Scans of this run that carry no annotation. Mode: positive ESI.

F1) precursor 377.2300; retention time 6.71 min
149.070 (3) 155.090 (4)
159.116 (3) 226.256 (3)
238.045 (4) 273.115 (4)
316.275 (3) 331.154 (3)
375.255 (4) 377.227 (100)

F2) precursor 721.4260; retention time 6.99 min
146.984 (4) 184.001 (7)
184.037 (6) 184.072 (78)
185.075 (9) 353.157 (2)
391.242 (100) 392.245 (37)
393.243 (4) 393.296 (4)
394.303 (4) 395.258 (3)
542.486 (11) 666.476 (4)

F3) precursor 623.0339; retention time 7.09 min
184.071 (64) 289.941 (11)
331.953 (13) 351.956 (11)
393.969 (31) 413.976 (17)
415.969 (17) 455.982 (23)
475.997 (27) 477.989 (38)
540.006 (97) 541.009 (11)
558.015 (37) 623.032 (100)

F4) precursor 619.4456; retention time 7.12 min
184.071 (100) 331.949 (16)
333.947 (10) 351.958 (12)
393.976 (21) 413.969 (14)
415.959 (11) 455.989 (19)
457.983 (12) 475.991 (22)
477.986 (45) 540.008 (100)
541.010 (9) 558.018 (41)

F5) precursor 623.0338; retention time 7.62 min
184.074 (27) 331.952 (8)
393.970 (29) 413.948 (11)
413.978 (18) 415.978 (15)
455.990 (24) 457.982 (10)
475.989 (21) 477.992 (35)
540.006 (100) 541.010 (11)
558.010 (32) 623.031 (94)

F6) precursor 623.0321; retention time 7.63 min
184.069 (23) 331.952 (20)
351.962 (16) 393.971 (30)
413.980 (27) 415.972 (16)
455.983 (28) 457.984 (12)
475.991 (30) 477.986 (50)
540.009 (100) 541.010 (12)
558.015 (34) 623.038 (99)

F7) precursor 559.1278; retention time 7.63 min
107.046 (6) 137.022 (5)
220.142 (5) 225.039 (4)
493.362 (5) 499.299 (4)
501.337 (5) 515.299 (4)
557.378 (5) 559.132 (100)

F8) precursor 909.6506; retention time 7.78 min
158.959 (8) 184.073 (5)
226.956 (12) 293.213 (5)
430.920 (6) 456.292 (5)
487.337 (8) 615.384 (5)
816.853 (7) 909.654 (100)

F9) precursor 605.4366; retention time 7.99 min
147.120 (2) 200.078 (2)
200.949 (3) 265.144 (2)
279.156 (14) 280.159 (7)
307.189 (5) 347.258 (2)
349.270 (19) 350.222 (2)
350.263 (9) 377.263 (2)
590.305 (2) 605.438 (100)

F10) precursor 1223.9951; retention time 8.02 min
423.322 (100) 424.233 (2)
424.326 (32) 425.333 (6)
441.332 (38) 442.331 (10)
464.343 (7) 823.644 (3)
824.663 (2)

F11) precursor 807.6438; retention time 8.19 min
146.980 (12) 184.073 (100)
185.075 (8) 200.954 (14)
226.960 (6) 301.147 (5)
413.270 (30) 414.236 (7)
414.269 (5) 624.561 (11)
625.568 (6) 626.600 (5)
748.558 (9) 749.572 (6)

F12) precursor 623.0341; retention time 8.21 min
331.951 (11) 351.962 (9)
393.974 (15) 413.969 (13)
415.981 (17) 455.977 (18)
475.995 (21) 477.986 (34)
478.982 (9) 540.005 (100)
540.987 (14) 542.018 (10)
558.011 (29) 623.036 (82)

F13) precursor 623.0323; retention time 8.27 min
226.949 (13) 287.948 (11)
329.948 (10) 331.950 (13)
393.968 (36) 413.978 (18)
415.979 (18) 455.988 (24)
475.991 (21) 477.990 (50)
478.996 (11) 540.007 (91)
558.018 (33) 623.036 (100)

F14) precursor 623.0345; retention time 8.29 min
269.945 (8) 289.946 (16)
309.947 (7) 331.964 (10)
393.967 (29) 413.980 (27)
415.968 (14) 455.974 (20)
475.989 (22) 477.992 (36)
540.005 (100) 541.017 (18)
558.014 (33) 623.035 (74)

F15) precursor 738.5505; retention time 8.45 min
146.976 (6) 158.972 (3)
184.073 (15) 200.948 (10)
216.920 (3) 226.961 (7)
239.240 (4) 336.918 (5)
381.295 (5) 558.463 (11)
559.487 (6) 682.461 (6)
682.506 (3) 738.544 (100)

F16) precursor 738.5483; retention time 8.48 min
146.982 (2) 184.070 (6)
185.076 (2) 200.943 (3)
203.050 (2) 226.944 (4)
234.897 (2) 336.921 (2)
558.476 (5) 576.457 (3)
682.477 (5) 683.487 (2)
721.475 (2) 738.549 (100)

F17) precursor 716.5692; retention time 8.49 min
174.946 (8) 184.072 (100)
200.951 (11) 236.241 (16)
242.939 (7) 252.265 (21)
264.266 (70) 265.270 (19)
272.258 (7) 282.256 (8)
282.277 (7) 310.926 (10)
518.495 (17) 536.493 (10)

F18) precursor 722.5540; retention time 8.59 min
158.964 (5) 174.943 (4)
184.071 (89) 185.049 (3)
185.078 (8) 200.951 (8)
226.948 (9) 310.930 (4)
378.915 (6) 383.304 (3)
384.285 (4) 719.468 (4)
720.511 (5) 722.555 (100)

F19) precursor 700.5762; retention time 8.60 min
158.961 (10) 184.044 (6)
184.073 (30) 226.949 (32)
252.266 (12) 264.268 (100)
265.270 (27) 279.136 (5)
282.280 (22) 283.277 (5)
362.929 (7) 502.500 (5)
520.506 (13) 697.494 (8)

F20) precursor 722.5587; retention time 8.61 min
158.958 (2) 174.947 (2)
184.074 (36) 185.074 (3)
200.944 (2) 203.055 (2)
216.922 (1) 226.949 (3)
242.935 (1) 323.120 (2)
378.921 (1) 542.489 (2)
560.497 (2) 722.555 (100)

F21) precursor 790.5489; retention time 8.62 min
124.994 (5) 158.962 (9)
184.073 (100) 185.077 (5)
200.951 (6) 216.927 (4)
226.949 (9) 310.923 (6)
722.456 (9) 722.557 (57)
723.484 (9) 723.554 (22)
724.551 (7) 746.994 (4)

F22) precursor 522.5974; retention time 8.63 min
148.003 (91) 158.965 (37)
184.077 (28) 184.891 (100)
268.292 (57) 270.311 (47)
296.307 (51) 440.290 (30)

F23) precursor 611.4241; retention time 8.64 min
200.953 (100) 201.956 (6)
216.927 (4) 221.158 (4)
226.925 (4) 226.953 (8)
268.932 (5) 283.255 (5)
336.907 (14) 338.938 (4)
404.912 (7) 568.357 (4)
609.601 (4) 611.424 (33)

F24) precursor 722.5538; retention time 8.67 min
158.964 (2) 174.944 (4)
184.073 (38) 185.078 (3)
200.952 (7) 216.921 (2)
226.947 (4) 244.977 (4)
270.962 (2) 310.921 (3)
320.867 (2) 397.100 (2)
719.521 (3) 722.555 (100)

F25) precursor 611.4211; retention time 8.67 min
200.950 (100) 201.961 (6)
226.891 (3) 226.942 (8)
270.977 (5) 283.264 (3)
336.851 (4) 336.925 (28)
371.369 (3) 378.928 (3)
404.914 (5) 410.756 (3)
609.424 (3) 611.429 (21)

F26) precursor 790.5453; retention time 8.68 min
184.030 (6) 184.072 (100)
185.040 (5) 185.077 (6)
200.946 (8) 226.949 (7)
295.077 (5) 310.922 (17)
352.921 (4) 378.922 (5)
446.902 (4) 722.556 (19)
723.498 (6) 723.552 (11)

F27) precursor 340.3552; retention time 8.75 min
95.087 (7) 111.120 (5)
125.128 (5) 130.118 (6)
135.002 (9) 135.116 (8)
139.156 (5) 149.129 (6)
321.307 (5) 340.352 (100)

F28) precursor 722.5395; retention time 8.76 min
158.958 (15) 174.951 (15)
184.073 (100) 185.078 (6)
200.951 (15) 216.919 (10)
226.947 (25) 242.942 (10)
244.979 (11) 310.925 (10)
362.860 (7) 378.910 (6)
388.359 (9) 685.411 (6)

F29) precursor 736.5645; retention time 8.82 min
158.961 (19) 184.071 (37)
200.951 (36) 226.916 (13)
226.948 (36) 270.983 (10)
299.219 (6) 326.903 (10)
336.920 (9) 396.941 (6)
556.511 (8) 704.439 (6)
733.509 (6) 736.570 (100)

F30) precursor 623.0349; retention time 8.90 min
226.951 (46) 289.942 (20)
331.950 (22) 393.970 (21)
413.953 (26) 413.975 (26)
455.968 (19) 475.982 (22)
476.993 (18) 477.989 (71)
539.941 (18) 540.007 (100)
558.026 (34) 623.037 (72)

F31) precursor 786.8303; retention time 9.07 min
158.958 (4) 184.074 (17)
200.949 (5) 216.919 (5)
226.951 (7) 242.939 (4)
310.924 (5) 378.915 (7)
405.308 (100) 406.252 (5)
406.311 (41) 423.321 (41)
424.325 (9) 446.350 (5)

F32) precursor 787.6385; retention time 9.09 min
174.955 (14) 184.070 (45)
200.953 (15) 226.950 (29)
242.938 (8) 310.919 (15)
378.901 (8) 378.923 (11)
405.307 (100) 406.318 (47)
407.316 (8) 423.320 (32)
424.325 (11) 446.329 (12)

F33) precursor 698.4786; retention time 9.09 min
158.966 (16) 200.951 (21)
216.894 (7) 218.924 (11)
226.922 (11) 226.952 (100)
294.919 (7) 362.925 (17)
420.915 (5) 430.925 (8)
559.415 (6) 560.257 (5)
695.508 (5) 698.473 (9)

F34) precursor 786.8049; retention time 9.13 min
142.938 (7) 158.966 (24)
164.915 (16) 174.949 (17)
184.071 (100) 200.949 (25)
226.954 (35) 232.904 (22)
243.941 (8) 244.976 (10)
310.924 (13) 378.913 (13)
405.317 (17) 446.888 (7)

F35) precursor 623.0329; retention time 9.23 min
216.919 (18) 331.947 (25)
393.969 (27) 413.975 (15)
415.976 (17) 455.990 (22)
475.999 (18) 477.989 (42)
539.950 (22) 540.005 (100)
541.014 (22) 558.019 (27)
621.508 (17) 623.033 (81)

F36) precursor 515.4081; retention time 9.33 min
175.033 (4) 176.070 (2)
248.949 (2) 249.044 (4)
249.109 (100) 250.079 (2)
250.112 (14) 251.118 (2)
256.253 (2) 283.253 (5)
515.402 (14)

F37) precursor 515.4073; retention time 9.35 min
176.069 (8) 249.046 (8)
249.109 (100) 250.110 (12)
256.238 (8) 283.259 (6)
284.262 (4) 315.155 (5)
387.013 (4) 473.339 (5)
512.512 (5) 513.459 (5)
515.411 (34)

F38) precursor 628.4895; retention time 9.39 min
158.962 (18) 200.943 (16)
216.923 (5) 226.951 (18)
340.352 (5) 560.269 (11)
560.399 (10) 560.492 (100)
561.452 (14) 561.500 (46)
562.512 (9) 625.315 (5)
625.603 (8) 628.492 (6)

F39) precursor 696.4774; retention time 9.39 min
158.963 (8) 200.954 (17)
216.925 (14) 226.946 (26)
560.374 (11) 560.438 (27)
560.501 (100) 561.245 (6)
561.435 (9) 561.503 (50)
562.453 (6) 562.508 (10)
569.374 (7) 693.547 (6)

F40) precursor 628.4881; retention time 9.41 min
151.123 (8) 158.965 (16)
200.922 (7) 200.952 (20)
218.919 (22) 226.861 (5)
226.942 (21) 227.954 (7)
264.994 (5) 560.358 (8)
560.499 (100) 561.499 (25)
562.516 (8) 625.486 (8)

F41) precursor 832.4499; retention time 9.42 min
158.965 (34) 200.952 (21)
216.925 (20) 226.948 (100)
227.955 (10) 310.918 (7)
352.895 (10) 425.137 (7)
430.910 (13) 530.862 (7)
560.497 (15) 562.512 (8)
829.606 (11) 830.610 (7)

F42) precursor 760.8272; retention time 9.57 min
158.963 (13) 200.955 (16)
216.918 (85) 217.084 (9)
218.921 (17) 226.950 (100)
284.894 (9) 294.924 (12)
352.851 (8) 352.909 (25)
353.877 (8) 420.875 (8)
488.862 (9) 757.510 (10)

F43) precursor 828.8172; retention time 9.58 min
158.966 (21) 200.950 (15)
216.920 (24) 218.915 (18)
226.952 (100) 284.907 (9)
294.938 (8) 336.925 (13)
352.897 (17) 354.889 (17)
362.929 (15) 420.890 (14)
422.890 (10) 430.908 (9)

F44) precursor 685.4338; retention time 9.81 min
685.138 (1) 685.433 (100)

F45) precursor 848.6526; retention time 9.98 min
134.993 (5) 158.960 (4)
172.034 (3) 200.001 (4)
200.952 (18) 226.951 (27)
294.937 (3) 308.889 (3)
383.078 (3) 430.917 (4)
437.170 (3) 440.860 (3)
781.165 (3) 848.654 (100)

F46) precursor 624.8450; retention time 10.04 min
158.965 (23) 200.956 (9)
216.918 (22) 218.919 (8)
226.950 (32) 455.988 (7)
475.986 (9) 540.005 (14)
557.987 (9) 558.020 (8)
621.929 (7) 622.032 (100)
622.992 (7) 623.036 (18)

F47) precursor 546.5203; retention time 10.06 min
107.970 (9) 140.979 (6)
158.959 (11) 202.952 (5)
205.053 (8) 205.074 (5)
207.018 (7) 216.926 (6)
217.077 (7) 218.914 (6)
546.517 (100)

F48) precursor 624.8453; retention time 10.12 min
158.960 (24) 200.951 (16)
216.917 (23) 218.918 (9)
226.951 (41) 331.950 (7)
455.986 (11) 477.992 (7)
540.000 (25) 558.026 (7)
621.881 (8) 622.026 (100)
622.964 (13) 623.024 (36)

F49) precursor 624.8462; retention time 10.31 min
158.963 (29) 200.945 (11)
216.908 (8) 226.951 (49)
340.356 (15) 455.984 (9)
475.979 (9) 539.945 (9)
540.012 (19) 558.030 (12)
621.895 (13) 622.022 (100)
622.982 (10) 623.021 (25)

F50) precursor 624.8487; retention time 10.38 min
158.958 (8) 200.951 (7)
216.917 (18) 218.921 (8)
226.953 (21) 353.954 (6)
393.961 (6) 413.977 (5)
455.997 (5) 477.949 (5)
477.987 (6) 540.012 (18)
622.026 (100) 623.038 (17)

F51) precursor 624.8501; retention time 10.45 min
158.966 (15) 200.952 (6)
216.923 (23) 218.923 (5)
226.952 (24) 246.919 (3)
312.299 (4) 415.979 (4)
477.993 (8) 540.005 (18)
558.028 (6) 622.029 (100)
622.195 (3) 623.044 (13)

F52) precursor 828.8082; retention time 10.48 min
158.971 (11) 200.957 (13)
216.923 (52) 218.913 (11)
226.949 (100) 227.943 (9)
352.891 (15) 354.896 (10)
362.932 (12) 420.878 (13)
422.894 (11) 430.895 (7)
430.925 (12) 556.854 (8)

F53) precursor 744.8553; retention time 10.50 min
135.008 (7) 158.965 (12)
195.101 (5) 200.910 (8)
200.949 (100) 201.950 (5)
226.953 (25) 270.974 (15)
336.933 (33) 338.878 (5)
338.953 (6) 517.345 (5)
678.566 (6) 679.640 (5)

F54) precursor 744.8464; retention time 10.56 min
134.021 (7) 135.000 (9)
158.960 (9) 200.912 (7)
200.951 (100) 226.953 (17)
268.940 (7) 269.994 (6)
270.978 (25) 334.966 (7)
336.924 (33) 338.954 (7)
359.213 (8) 405.845 (6)

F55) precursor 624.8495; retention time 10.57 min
158.967 (19) 200.955 (7)
216.917 (15) 218.916 (13)
226.946 (26) 237.242 (6)
393.957 (7) 415.973 (6)
475.964 (6) 477.994 (8)
540.005 (15) 558.018 (8)
622.026 (100) 623.033 (43)

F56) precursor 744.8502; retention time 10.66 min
135.000 (14) 158.960 (15)
184.071 (4) 195.097 (6)
200.883 (5) 200.951 (100)
226.948 (12) 268.937 (5)
269.928 (6) 270.974 (18)
336.921 (20) 338.943 (4)
391.096 (4) 404.915 (15)

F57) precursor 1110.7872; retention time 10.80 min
158.964 (17) 200.952 (9)
216.919 (8) 226.951 (100)
294.929 (8) 362.919 (41)
430.912 (59) 498.788 (8)
498.898 (27) 499.936 (6)
566.893 (24) 634.876 (18)
702.859 (13) 838.733 (7)

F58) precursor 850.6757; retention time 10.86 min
146.968 (6) 158.942 (6)
226.950 (35) 227.958 (6)
294.932 (6) 311.011 (6)
321.134 (6) 362.930 (7)
446.879 (6) 760.547 (6)
848.660 (5) 850.674 (100)

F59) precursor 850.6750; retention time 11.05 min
158.963 (17) 165.016 (5)
226.894 (6) 226.952 (18)
294.948 (13) 850.664 (100)

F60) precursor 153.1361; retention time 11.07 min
96.082 (14) 125.112 (8)
153.136 (100)

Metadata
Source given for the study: animalia
Acquired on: maXis
Preparation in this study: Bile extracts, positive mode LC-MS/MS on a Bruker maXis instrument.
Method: positive mode LC-MS/MS, maXis
Material: bile
Project: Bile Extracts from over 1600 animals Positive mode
